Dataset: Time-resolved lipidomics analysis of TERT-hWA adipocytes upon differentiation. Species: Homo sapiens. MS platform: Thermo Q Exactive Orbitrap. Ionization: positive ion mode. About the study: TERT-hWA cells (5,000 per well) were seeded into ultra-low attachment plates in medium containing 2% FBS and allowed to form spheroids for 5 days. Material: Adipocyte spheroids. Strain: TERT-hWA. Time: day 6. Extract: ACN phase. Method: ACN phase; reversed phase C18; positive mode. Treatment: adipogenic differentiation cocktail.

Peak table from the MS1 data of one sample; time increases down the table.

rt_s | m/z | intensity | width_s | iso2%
2038 | 330.171 | 9.9e3 | 38 | -
2040 | 566.771 | 1.8e4 | 93 | -
2040 | 342.963 | 1.1e4 | 71 | -
2040 | 296.875 | 1.0e4 | 19 | -
2040 | 274.238 | 9.5e3 | 82 | -
2040 | 282.208 | 9.3e3 | 60 | -
2043 | 282.906 | 1.3e4 | 76 | -
2043 | 362.254 | 1.0e4 | 55 | -
2043 | 514.755 | 1.0e4 | 49 | -
2043 | 568.714 | 8.7e3 | 55 | -
2043 | 364.270 | 7.9e3 | 33 | -
2046 | 298.247 | 9.7e3 | 44 | -
2048 | 360.906 | 1.1e4 | 71 | -
2048 | 290.285 | 1.0e4 | 38 | -
2051 | 439.830 | 1.5e4 | 90 | -
2054 | 433.820 | 1.2e4 | 71 | -
2054 | 298.202 | 1.2e4 | 96 | -
2054 | 385.813 | 9.5e3 | 55 | -
2054 | 418.245 | 8.5e3 | 19 | -
2057 | 455.802 | 1.1e4 | 44 | -
2057 | 364.862 | 9.7e3 | 25 | -
2059 | 338.218 | 9.4e3 | 16 | -
2062 | 326.233 | 1.1e4 | 96 | -
2062 | 464.287 | 1.0e4 | 38 | -
2062 | 428.778 | 9.4e3 | 16 | -
2062 | 313.162 | 8.8e3 | 16 | -
2062 | 265.180 | 8.5e3 | 16 | -
2065 | 302.900 | 9.6e3 | 19 | -
2065 | 344.186 | 9.1e3 | 19 | -
2068 | 347.966 | 1.1e4 | 76 | -
2068 | 312.166 | 1.0e4 | 38 | -
2068 | 618.775 | 8.5e3 | 30 | -
2070 | 312.218 | 1.1e4 | 79 | -
2073 | 313.237 | 1.1e4 | 27 | -
2073 | 304.300 | 1.0e4 | 30 | -
2073 | 504.746 | 1.0e4 | 22 | -
2076 | 370.807 | 1.1e4 | 16 | -
2079 | 421.318 | 1.2e4 | 96 | -
2079 | 280.176 | 1.1e4 | 107 | -
2081 | 282.229 | 1.2e4 | 107 | -
2087 | 257.100 | 1.2e4 | 27 | -
